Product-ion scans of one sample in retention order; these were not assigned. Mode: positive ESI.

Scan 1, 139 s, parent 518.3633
    Mz 159.066 Int 162
    Mz 237.143 Int 89
    Mz 313.278 Int 82
    Mz 381.299 Int 333
    Mz 441.319 Int 173
    Mz 459.251 Int 999
    Mz 465.379 Int 75
    Mz 483.373 Int 161
    Mz 501.387 Int 156
    Mz 501.412 Int 77

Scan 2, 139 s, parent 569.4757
    Mz 466.247 Int 156
    Mz 509.309 Int 216
    Mz 510.348 Int 192
    Mz 511.361 Int 999
    Mz 516.443 Int 157
    Mz 524.383 Int 243
    Mz 533.454 Int 368
    Mz 534.442 Int 270
    Mz 534.474 Int 221
    Mz 551.464 Int 362

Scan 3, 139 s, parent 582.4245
    Mz 184.073 Int 119
    Mz 506.363 Int 71
    Mz 524.371 Int 999
    Mz 582.425 Int 147

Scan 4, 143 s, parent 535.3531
    Mz 104.109 Int 108
    Mz 184.073 Int 155
    Mz 341.307 Int 67
    Mz 487.281 Int 368
    Mz 490.316 Int 81
    Mz 505.824 Int 42
    Mz 506.365 Int 163
    Mz 524.370 Int 999
    Mz 525.373 Int 168

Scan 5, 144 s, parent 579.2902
    Mz 301.141 Int 999
    Mz 524.369 Int 44
    Mz 561.479 Int 70
    Mz 579.295 Int 212

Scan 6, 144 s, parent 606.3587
    Mz 104.107 Int 55
    Mz 487.274 Int 43
    Mz 487.295 Int 38
    Mz 490.312 Int 39
    Mz 546.329 Int 22
    Mz 546.351 Int 117
    Mz 554.317 Int 29
    Mz 554.338 Int 30
    Mz 589.469 Int 21
    Mz 606.364 Int 999

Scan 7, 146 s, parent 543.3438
    Mz 104.108 Int 66
    Mz 162.945 Int 17
    Mz 316.950 Int 14
    Mz 341.304 Int 33
    Mz 447.219 Int 13
    Mz 459.212 Int 28
    Mz 506.290 Int 27
    Mz 506.361 Int 128
    Mz 513.805 Int 54
    Mz 543.343 Int 999

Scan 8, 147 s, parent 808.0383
    Mz 487.278 Int 207
    Mz 546.352 Int 999
    Mz 547.354 Int 162
    Mz 808.035 Int 180

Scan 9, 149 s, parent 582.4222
    Mz 184.074 Int 103
    Mz 506.361 Int 76
    Mz 524.371 Int 999
    Mz 582.425 Int 137

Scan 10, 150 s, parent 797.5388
    Mz 104.108 Int 48
    Mz 184.074 Int 59
    Mz 487.284 Int 139
    Mz 488.280 Int 44
    Mz 524.370 Int 485
    Mz 525.374 Int 280
    Mz 546.354 Int 700
    Mz 547.356 Int 326
    Mz 548.368 Int 44
    Mz 797.540 Int 999

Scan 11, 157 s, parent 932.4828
    Mz 581.243 Int 131
    Mz 637.305 Int 999
    Mz 654.332 Int 478
    Mz 932.487 Int 121

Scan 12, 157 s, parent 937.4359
    Mz 301.141 Int 359
    Mz 659.287 Int 979
    Mz 937.438 Int 999

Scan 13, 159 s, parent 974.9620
    Mz 581.243 Int 124
    Mz 637.304 Int 999
    Mz 638.304 Int 237
    Mz 639.307 Int 41
    Mz 654.331 Int 210
    Mz 655.337 Int 53
    Mz 659.287 Int 713
    Mz 660.292 Int 138
    Mz 974.959 Int 524

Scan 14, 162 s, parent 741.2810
    Mz 659.284 Int 831
    Mz 741.290 Int 999

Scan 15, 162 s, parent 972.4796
    Mz 581.240 Int 138
    Mz 637.305 Int 999
    Mz 638.308 Int 199
    Mz 654.332 Int 298
    Mz 655.335 Int 64
    Mz 972.473 Int 226

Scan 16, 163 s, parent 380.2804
    Mz 60.085 Int 44
    Mz 102.129 Int 999
    Mz 149.023 Int 67
    Mz 205.084 Int 66
    Mz 251.047 Int 168
    Mz 279.088 Int 32
    Mz 279.162 Int 38
    Mz 321.210 Int 48
    Mz 363.301 Int 44
    Mz 380.278 Int 329

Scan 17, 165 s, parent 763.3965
    Mz 125.110 Int 23
    Mz 127.098 Int 402
    Mz 659.303 Int 53
    Mz 701.176 Int 33
    Mz 701.355 Int 74
    Mz 703.151 Int 33
    Mz 745.473 Int 17
    Mz 745.508 Int 59
    Mz 746.461 Int 68
    Mz 763.396 Int 999

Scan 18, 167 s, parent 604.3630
    Mz 74.097 Int 135
    Mz 119.087 Int 42
    Mz 323.275 Int 65
    Mz 324.276 Int 32
    Mz 325.271 Int 100
    Mz 326.273 Int 108
    Mz 487.290 Int 22
    Mz 531.271 Int 152
    Mz 546.344 Int 49
    Mz 604.363 Int 999

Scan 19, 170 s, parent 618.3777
    Mz 88.112 Int 291
    Mz 337.233 Int 53
    Mz 338.234 Int 61
    Mz 339.248 Int 28
    Mz 340.253 Int 32
    Mz 531.269 Int 37
    Mz 583.481 Int 24
    Mz 600.431 Int 24
    Mz 616.393 Int 24
    Mz 618.376 Int 999

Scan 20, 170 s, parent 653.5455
    Mz 59.062 Int 80
    Mz 219.172 Int 220
    Mz 393.081 Int 31
    Mz 524.275 Int 74
    Mz 525.169 Int 89
    Mz 581.246 Int 253
    Mz 636.296 Int 65
    Mz 636.391 Int 52
    Mz 637.305 Int 693
    Mz 653.543 Int 999

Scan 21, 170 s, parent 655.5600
    Mz 59.064 Int 32
    Mz 526.183 Int 78
    Mz 581.246 Int 51
    Mz 582.246 Int 320
    Mz 638.307 Int 999
    Mz 655.562 Int 387

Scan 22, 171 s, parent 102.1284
    Mz 60.047 Int 968
    Mz 60.084 Int 235
    Mz 102.128 Int 999

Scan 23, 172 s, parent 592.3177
    Mz 279.230 Int 54
    Mz 377.095 Int 95
    Mz 387.360 Int 39
    Mz 389.346 Int 39
    Mz 403.353 Int 107
    Mz 433.151 Int 173
    Mz 521.439 Int 51
    Mz 539.444 Int 120
    Mz 557.457 Int 792
    Mz 575.467 Int 999

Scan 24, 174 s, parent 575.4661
    Mz 149.025 Int 124
    Mz 150.030 Int 64
    Mz 205.085 Int 70
    Mz 279.161 Int 149
    Mz 280.161 Int 109
    Mz 403.357 Int 62
    Mz 433.149 Int 108
    Mz 447.346 Int 64
    Mz 557.457 Int 477
    Mz 575.469 Int 999

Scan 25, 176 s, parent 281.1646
    Mz 121.027 Int 48
    Mz 122.030 Int 41
    Mz 149.023 Int 579
    Mz 150.026 Int 816
    Mz 151.028 Int 999
    Mz 205.083 Int 54
    Mz 206.091 Int 63
    Mz 207.091 Int 178
    Mz 239.142 Int 31
    Mz 281.167 Int 327

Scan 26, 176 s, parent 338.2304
    Mz 59.063 Int 999
    Mz 60.067 Int 149
    Mz 60.081 Int 219
    Mz 60.088 Int 61
    Mz 149.026 Int 65
    Mz 254.145 Int 79
    Mz 255.142 Int 151
    Mz 279.089 Int 55
    Mz 296.206 Int 113
    Mz 338.234 Int 537

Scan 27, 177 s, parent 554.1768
    Mz 207.031 Int 111
    Mz 223.063 Int 240
    Mz 266.999 Int 177
    Mz 281.049 Int 214
    Mz 297.085 Int 53
    Mz 355.069 Int 642
    Mz 371.101 Int 999
    Mz 519.137 Int 49
    Mz 537.152 Int 107
    Mz 554.173 Int 258

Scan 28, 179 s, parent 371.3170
    Mz 59.062 Int 667
    Mz 73.048 Int 155
    Mz 88.116 Int 66
    Mz 129.056 Int 136
    Mz 250.968 Int 199
    Mz 266.998 Int 854
    Mz 281.048 Int 142
    Mz 354.336 Int 76
    Mz 355.072 Int 999
    Mz 371.320 Int 457

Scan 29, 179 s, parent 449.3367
    Mz 59.062 Int 324
    Mz 88.113 Int 10
    Mz 347.155 Int 12
    Mz 431.302 Int 10
    Mz 431.340 Int 28
    Mz 431.419 Int 10
    Mz 432.345 Int 13
    Mz 449.341 Int 999

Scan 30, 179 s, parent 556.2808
    Mz 223.063 Int 185
    Mz 268.997 Int 153
    Mz 283.051 Int 155
    Mz 355.071 Int 216
    Mz 356.071 Int 191
    Mz 357.065 Int 786
    Mz 371.100 Int 346
    Mz 372.104 Int 263
    Mz 373.100 Int 999
    Mz 539.255 Int 304

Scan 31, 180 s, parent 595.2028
    Mz 59.062 Int 194
    Mz 279.233 Int 91
    Mz 405.373 Int 85
    Mz 524.469 Int 100
    Mz 542.466 Int 172
    Mz 559.472 Int 91
    Mz 560.475 Int 927
    Mz 577.482 Int 201
    Mz 578.486 Int 555
    Mz 595.206 Int 999

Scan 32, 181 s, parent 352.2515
    Mz 60.045 Int 33
    Mz 74.098 Int 999
    Mz 210.170 Int 62
    Mz 251.096 Int 34
    Mz 269.156 Int 35
    Mz 279.164 Int 54
    Mz 335.283 Int 39
    Mz 352.252 Int 570

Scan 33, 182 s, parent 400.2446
    Mz 88.112 Int 413
    Mz 176.024 Int 67
    Mz 311.293 Int 999
    Mz 347.324 Int 79
    Mz 351.284 Int 87
    Mz 365.338 Int 226
    Mz 383.302 Int 149
    Mz 383.340 Int 97
    Mz 383.357 Int 97
    Mz 400.243 Int 403

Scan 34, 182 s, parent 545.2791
    Mz 165.031 Int 45
    Mz 183.042 Int 134
    Mz 229.003 Int 304
    Mz 295.223 Int 34
    Mz 379.111 Int 60
    Mz 435.171 Int 999
    Mz 545.276 Int 485

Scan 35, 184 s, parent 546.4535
    Mz 183.042 Int 159
    Mz 229.002 Int 355
    Mz 230.004 Int 83
    Mz 380.114 Int 92
    Mz 435.170 Int 421
    Mz 436.173 Int 999
    Mz 487.276 Int 593
    Mz 511.403 Int 75
    Mz 529.374 Int 225
    Mz 529.420 Int 239

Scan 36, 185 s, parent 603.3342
    Mz 59.063 Int 41
    Mz 305.265 Int 29
    Mz 323.277 Int 293
    Mz 435.172 Int 69
    Mz 483.269 Int 27
    Mz 542.930 Int 23
    Mz 543.368 Int 118
    Mz 545.277 Int 40
    Mz 585.481 Int 78
    Mz 603.335 Int 999

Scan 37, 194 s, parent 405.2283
    Mz 59.064 Int 39
    Mz 81.071 Int 22
    Mz 253.256 Int 23
    Mz 323.226 Int 679
    Mz 345.167 Int 26
    Mz 345.217 Int 165
    Mz 345.301 Int 26
    Mz 364.253 Int 20
    Mz 364.267 Int 37
    Mz 405.230 Int 999

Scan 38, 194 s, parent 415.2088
    Mz 59.064 Int 112
    Mz 88.112 Int 79
    Mz 119.087 Int 718
    Mz 135.079 Int 175
    Mz 151.080 Int 116
    Mz 302.157 Int 101
    Mz 355.106 Int 233
    Mz 398.357 Int 233
    Mz 398.374 Int 58
    Mz 415.203 Int 999

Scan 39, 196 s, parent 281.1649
    Mz 121.029 Int 50
    Mz 122.032 Int 37
    Mz 123.032 Int 32
    Mz 149.022 Int 516
    Mz 150.026 Int 854
    Mz 151.028 Int 999
    Mz 205.086 Int 65
    Mz 206.088 Int 83
    Mz 207.091 Int 229
    Mz 281.164 Int 316

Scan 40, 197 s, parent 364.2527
    Mz 89.060 Int 47
    Mz 149.019 Int 77
    Mz 254.247 Int 53
    Mz 255.256 Int 127
    Mz 323.226 Int 999
    Mz 329.231 Int 136
    Mz 329.293 Int 619
    Mz 347.250 Int 78
    Mz 347.306 Int 519
    Mz 364.250 Int 361

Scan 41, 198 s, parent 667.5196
    Mz 301.139 Int 68
    Mz 309.206 Int 55
    Mz 309.225 Int 26
    Mz 323.220 Int 173
    Mz 371.321 Int 30
    Mz 383.258 Int 84
    Mz 607.423 Int 29
    Mz 607.462 Int 34
    Mz 607.508 Int 295
    Mz 667.519 Int 999

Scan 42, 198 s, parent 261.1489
    Mz 98.976 Int 999
    Mz 99.979 Int 267
    Mz 140.001 Int 197
    Mz 140.997 Int 130
    Mz 141.008 Int 143
    Mz 141.036 Int 124
    Mz 158.998 Int 231
    Mz 159.997 Int 148
    Mz 244.190 Int 120
    Mz 261.152 Int 228

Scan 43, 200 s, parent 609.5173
    Mz 59.062 Int 99
    Mz 71.064 Int 50
    Mz 314.146 Int 41
    Mz 317.109 Int 39
    Mz 489.257 Int 67
    Mz 574.493 Int 299
    Mz 591.461 Int 60
    Mz 592.479 Int 119
    Mz 592.508 Int 137
    Mz 609.517 Int 999

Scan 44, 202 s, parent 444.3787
    Mz 59.062 Int 308
    Mz 323.225 Int 112
    Mz 324.227 Int 235
    Mz 363.373 Int 71
    Mz 381.390 Int 85
    Mz 384.257 Int 86
    Mz 409.377 Int 224
    Mz 427.340 Int 103
    Mz 427.382 Int 77
    Mz 444.379 Int 999

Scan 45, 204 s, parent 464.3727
    Mz 74.098 Int 511
    Mz 207.033 Int 77
    Mz 223.060 Int 78
    Mz 341.017 Int 86
    Mz 405.228 Int 31
    Mz 429.087 Int 120
    Mz 429.376 Int 40
    Mz 446.366 Int 40
    Mz 447.120 Int 40
    Mz 464.375 Int 999

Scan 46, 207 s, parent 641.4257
    Mz 59.062 Int 57
    Mz 219.174 Int 999
    Mz 301.142 Int 95
    Mz 361.230 Int 117
    Mz 363.250 Int 65
    Mz 458.388 Int 44
    Mz 581.362 Int 66
    Mz 582.383 Int 133
    Mz 588.517 Int 67
    Mz 641.425 Int 211

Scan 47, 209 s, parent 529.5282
    Mz 256.263 Int 999
    Mz 529.532 Int 627

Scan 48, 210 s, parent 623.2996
    Mz 59.063 Int 69
    Mz 219.088 Int 15
    Mz 437.152 Int 15
    Mz 563.215 Int 39
    Mz 563.299 Int 25
    Mz 563.381 Int 25
    Mz 588.474 Int 15
    Mz 605.455 Int 16
    Mz 606.525 Int 13
    Mz 623.300 Int 999

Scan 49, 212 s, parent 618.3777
    Mz 88.112 Int 150
    Mz 340.332 Int 15
    Mz 441.323 Int 20
    Mz 455.348 Int 25
    Mz 469.359 Int 14
    Mz 531.291 Int 29
    Mz 583.463 Int 9
    Mz 601.442 Int 14
    Mz 601.481 Int 16
    Mz 618.378 Int 999

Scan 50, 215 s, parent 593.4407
    Mz 89.060 Int 25
    Mz 133.086 Int 45
    Mz 177.111 Int 32
    Mz 279.233 Int 29
    Mz 558.460 Int 36
    Mz 575.469 Int 22
    Mz 576.474 Int 46
    Mz 584.928 Int 138
    Mz 585.430 Int 78
    Mz 593.442 Int 999

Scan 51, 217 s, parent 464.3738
    Mz 74.098 Int 391
    Mz 88.114 Int 34
    Mz 165.091 Int 948
    Mz 341.016 Int 76
    Mz 429.091 Int 86
    Mz 429.373 Int 855
    Mz 446.376 Int 33
    Mz 447.110 Int 72
    Mz 447.288 Int 258
    Mz 464.375 Int 999

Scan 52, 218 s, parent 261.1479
    Mz 98.976 Int 999
    Mz 99.980 Int 339
    Mz 140.003 Int 393
    Mz 141.007 Int 276
    Mz 141.039 Int 111
    Mz 158.996 Int 270
    Mz 159.037 Int 455
    Mz 160.002 Int 227
    Mz 160.031 Int 132
    Mz 220.094 Int 138

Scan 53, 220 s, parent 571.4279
    Mz 89.060 Int 35
    Mz 133.085 Int 82
    Mz 341.343 Int 51
    Mz 413.268 Int 107
    Mz 451.332 Int 39
    Mz 490.452 Int 49
    Mz 554.480 Int 38
    Mz 562.916 Int 193
    Mz 563.423 Int 55
    Mz 571.428 Int 999

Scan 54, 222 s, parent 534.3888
    Mz 88.115 Int 186
    Mz 143.153 Int 66
    Mz 144.118 Int 38
    Mz 397.048 Int 78
    Mz 439.135 Int 44
    Mz 457.273 Int 37
    Mz 474.355 Int 44
    Mz 517.332 Int 69
    Mz 517.395 Int 53
    Mz 534.387 Int 999

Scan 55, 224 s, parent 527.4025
    Mz 89.060 Int 42
    Mz 133.086 Int 69
    Mz 177.110 Int 38
    Mz 221.136 Int 26
    Mz 384.234 Int 52
    Mz 392.749 Int 32
    Mz 510.373 Int 32
    Mz 518.890 Int 332
    Mz 519.386 Int 72
    Mz 527.402 Int 999

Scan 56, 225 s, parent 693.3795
    Mz 59.063 Int 26
    Mz 301.141 Int 36
    Mz 302.145 Int 41
    Mz 303.147 Int 23
    Mz 413.267 Int 75
    Mz 414.270 Int 151
    Mz 415.273 Int 127
    Mz 633.303 Int 6
    Mz 633.480 Int 6
    Mz 693.380 Int 999

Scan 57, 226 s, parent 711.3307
    Mz 59.062 Int 44
    Mz 413.278 Int 34
    Mz 414.256 Int 52
    Mz 433.377 Int 36
    Mz 537.008 Int 38
    Mz 600.075 Int 36
    Mz 651.165 Int 51
    Mz 651.352 Int 43
    Mz 676.119 Int 39
    Mz 711.335 Int 999

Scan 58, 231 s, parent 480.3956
    Mz 88.113 Int 556
    Mz 89.117 Int 182
    Mz 167.993 Int 109
    Mz 329.281 Int 40
    Mz 439.322 Int 27
    Mz 445.364 Int 63
    Mz 462.254 Int 97
    Mz 463.381 Int 27
    Mz 463.402 Int 48
    Mz 480.393 Int 999

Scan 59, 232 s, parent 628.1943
    Mz 223.064 Int 256
    Mz 266.998 Int 205
    Mz 281.051 Int 206
    Mz 341.019 Int 181
    Mz 355.070 Int 912
    Mz 371.102 Int 999
    Mz 429.088 Int 184
    Mz 445.120 Int 307
    Mz 593.159 Int 84
    Mz 628.195 Int 716

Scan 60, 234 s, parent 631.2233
    Mz 355.072 Int 318
    Mz 356.070 Int 744
    Mz 357.066 Int 721
    Mz 358.068 Int 859
    Mz 371.104 Int 391
    Mz 372.104 Int 810
    Mz 373.100 Int 887
    Mz 374.102 Int 999
    Mz 432.087 Int 252
    Mz 448.118 Int 521

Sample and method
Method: QTOF positive mode
Run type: pooled QC
Dataset: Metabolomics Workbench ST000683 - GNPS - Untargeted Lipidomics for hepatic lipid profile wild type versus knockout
